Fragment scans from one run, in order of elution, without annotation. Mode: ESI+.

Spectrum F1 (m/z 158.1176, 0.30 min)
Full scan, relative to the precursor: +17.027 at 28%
m/z	intensity [%]
158.1178	100
140.1068	81
64.7912	40
78.3797	39
134.3265	37
75.6924	34
67.6879	34
89.3458	34
79.2560	33

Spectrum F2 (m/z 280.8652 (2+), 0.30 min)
m/z	intensity [%]
80.9486	100
82.9456	46
104.9928	15
299.0617	4
140.9037	3

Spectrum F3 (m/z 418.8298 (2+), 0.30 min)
m/z	intensity [%]
80.9486	100
104.9928	34
220.9097	23
244.9539	12
196.8652	8
128.9543	7
186.9955	6
162.9509	5
138.9067	5
62.9825	2
135.0036	2

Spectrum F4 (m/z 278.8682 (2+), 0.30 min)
m/z	intensity [%]
80.9486	100
104.9927	10
138.9067	3

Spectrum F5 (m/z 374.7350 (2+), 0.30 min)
m/z	intensity [%]
80.9486	100
82.9456	53
128.9538	44
198.8618	17
140.9036	16
138.9063	16
196.8652	7
256.8198	4
200.8592	4
111.7830	3
53.1239	3
119.4081	3
119.5778	3
197.3931	3

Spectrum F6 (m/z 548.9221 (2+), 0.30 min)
m/z	intensity [%]
104.9928	100
80.9486	99
244.9540	80
186.9951	60
128.9538	39
268.9989	21
162.9512	11
256.8204	8
196.8651	7
198.8622	7
82.9454	6
254.8233	5
138.9071	4
140.9040	3

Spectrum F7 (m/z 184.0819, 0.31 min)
m/z	intensity [%]
125.0211	100
119.0194	40
137.0295	29
142.0353	16
82.9457	14
160.0457	12
149.1069	8
143.8667	7
90.0355	6

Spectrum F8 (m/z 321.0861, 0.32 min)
m/z	intensity [%]
62.9826	100
80.9485	38
96.9225	26
98.9198	20
82.9455	17
144.9272	14
181.0076	13
294.2508	10

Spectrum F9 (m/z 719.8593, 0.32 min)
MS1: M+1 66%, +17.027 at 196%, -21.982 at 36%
m/z	intensity [%]
104.9927	100
186.9951	51
80.9487	49
244.9533	33
169.9736	32
458.1656	31
119.1447	30
106.0218	27
73.0955	26

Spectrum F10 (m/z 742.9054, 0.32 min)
m/z	intensity [%]
104.9928	100
244.9542	87
80.9485	60
135.0031	53
128.9541	48
96.9226	43
394.7879	39
186.9958	39
108.0520	35
98.9188	29
74.9313	26

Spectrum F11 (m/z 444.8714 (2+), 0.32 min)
m/z	intensity [%]
80.9486	100
104.9928	89
82.9457	45
244.9539	34
128.9537	30
186.9957	24
222.9065	19
246.9505	15
162.9511	9
220.9096	8
91.0579	7
359.0271	6
164.9477	3
258.1729	3

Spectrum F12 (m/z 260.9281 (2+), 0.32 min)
m/z	intensity [%]
96.9223	100
62.9826	22
82.9456	11
80.9486	7
120.9666	5

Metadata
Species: Homo sapiens
Instrument: Thermo Scientific Q Exactive Orbitrap
Sample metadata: material: cerebrospinal fluid; method: lipidomics positive mode; time: run-in start (before transplantation); clinical group: secondary progressive multiple sclerosis; treatment: intracerebroventricular transplantation of allogeneic neural stem cells; time group: START
Data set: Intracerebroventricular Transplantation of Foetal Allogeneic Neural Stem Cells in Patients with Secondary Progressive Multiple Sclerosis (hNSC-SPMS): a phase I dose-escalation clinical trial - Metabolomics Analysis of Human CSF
